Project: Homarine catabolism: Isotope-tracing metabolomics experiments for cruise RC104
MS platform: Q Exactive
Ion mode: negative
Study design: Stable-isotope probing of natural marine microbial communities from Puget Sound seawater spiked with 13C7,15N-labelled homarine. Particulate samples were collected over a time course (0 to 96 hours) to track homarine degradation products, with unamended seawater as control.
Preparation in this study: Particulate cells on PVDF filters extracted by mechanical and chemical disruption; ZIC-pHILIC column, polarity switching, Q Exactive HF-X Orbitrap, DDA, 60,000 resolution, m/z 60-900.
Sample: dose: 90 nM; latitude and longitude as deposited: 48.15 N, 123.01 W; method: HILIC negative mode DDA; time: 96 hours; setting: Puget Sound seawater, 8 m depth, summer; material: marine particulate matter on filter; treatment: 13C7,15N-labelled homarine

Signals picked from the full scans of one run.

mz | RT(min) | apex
92.0421 | 5.95 | 2.7e4
164.0342 | 5.95 | 1.6e4
281.9968 | 5.97 | 1.8e4
188.5609 | 5.97 | 1.5e4
85.9982 | 5.98 | 1.3e4
211.7862 | 5.98 | 1.3e4
145.0507 | 6.01 | 3.4e4
133.0505 | 6.01 | 2.2e4
94.9851 | 6.01 | 1.3e4
211.2787 | 6.05 | 4.7e4
143.0627 | 6.07 | 1.8e4
145.0508 | 6.10 | 6.8e4
92.0240 | 6.10 | 5.4e4
65.0132 | 6.10 | 4.2e4
134.0347 | 6.10 | 4.0e4
121.0506 | 6.10 | 3.9e4
148.0505 | 6.10 | 3.2e4
163.0616 | 6.10 | 3.1e4
65.9972 | 6.10 | 2.1e4
162.0662 | 6.10 | 1.9e4
120.0554 | 6.12 | 7.1e4
105.0445 | 6.12 | 6.2e4
123.0551 | 6.12 | 6.0e4
133.0507 | 6.12 | 4.5e4
131.0350 | 6.12 | 4.3e4
130.0398 | 6.12 | 4.2e4
118.0398 | 6.12 | 3.9e4
157.0508 | 6.12 | 3.3e4
150.0661 | 6.12 | 3.2e4
171.0666 | 6.12 | 3.2e4
144.0555 | 6.12 | 2.5e4
121.0394 | 6.12 | 2.1e4
159.0664 | 6.12 | 2.0e4
234.0978 | 6.12 | 1.3e4
112.9843 | 6.12 | 1.3e4
156.0291 | 6.14 | 1.3e4
92.0492 | 6.17 | 7.5e4
96.9835 | 6.17 | 2.8e4
95.9828 | 6.17 | 2.6e4
194.0300 | 6.17 | 1.7e4
96.9761 | 6.21 | 8.3e4
143.0564 | 6.21 | 3.3e4
339.0498 | 6.21 | 2.8e4
216.0247 | 6.21 | 2.6e4
179.9574 | 6.21 | 1.3e4
215.0820 | 6.23 | 2.1e4
212.0256 | 6.23 | 1.8e4
61.1150 | 6.26 | 9.3e4
157.1223 | 6.26 | 4.6e4
212.2368 | 6.26 | 4.0e4
79.9560 | 6.26 | 2.0e4
110.0234 | 6.28 | 2.4e4
212.1240 | 6.28 | 1.7e4
147.0440 | 6.28 | 1.6e4
145.0508 | 6.30 | 5.0e4
244.0650 | 6.30 | 3.9e4
327.0233 | 6.30 | 2.5e4
131.0350 | 6.30 | 2.5e4
133.0506 | 6.30 | 2.1e4
188.0593 | 6.32 | 4.6e4
112.0157 | 6.32 | 2.4e4
90.0264 | 6.32 | 1.9e4
203.1030 | 6.35 | 2.7e4
172.1209 | 6.35 | 1.6e4
328.0448 | 6.37 | 8.1e4
265.0439 | 6.37 | 5.2e4
61.0265 | 6.37 | 1.6e4
355.1869 | 6.37 | 1.5e4
279.0386 | 6.41 | 1.9e4
305.0364 | 6.41 | 1.6e4
61.0027 | 6.41 | 1.5e4
116.0421 | 6.41 | 1.4e4
251.0781 | 6.43 | 3.8e4
212.0171 | 6.43 | 3.5e4
61.0167 | 6.45 | 1.1e5
61.0361 | 6.45 | 3.0e4
61.1150 | 6.47 | 9.7e4
211.2788 | 6.47 | 5.0e4
116.9272 | 6.50 | 8.9e4
143.1065 | 6.50 | 4.5e4
82.0284 | 6.51 | 5.5e4
133.0505 | 6.51 | 2.5e4
212.2382 | 6.51 | 2.3e4
238.1272 | 6.51 | 2.1e4
65.9972 | 6.51 | 1.7e4
74.0234 | 6.51 | 1.4e4
251.1033 | 6.54 | 2.0e4
85.0281 | 6.56 | 9.7e4
140.9851 | 6.60 | 3.3e4
138.9403 | 6.60 | 1.5e4
212.0256 | 6.62 | 1.9e4
133.0505 | 6.62 | 1.7e4
118.9407 | 6.62 | 1.6e4
157.0110 | 6.62 | 1.6e4
206.0460 | 6.65 | 2.4e4
160.0322 | 6.65 | 1.6e4
244.9054 | 6.65 | 1.5e4
103.9976 | 6.65 | 1.4e4
134.8637 | 6.65 | 1.3e4
131.0702 | 6.65 | 1.3e4
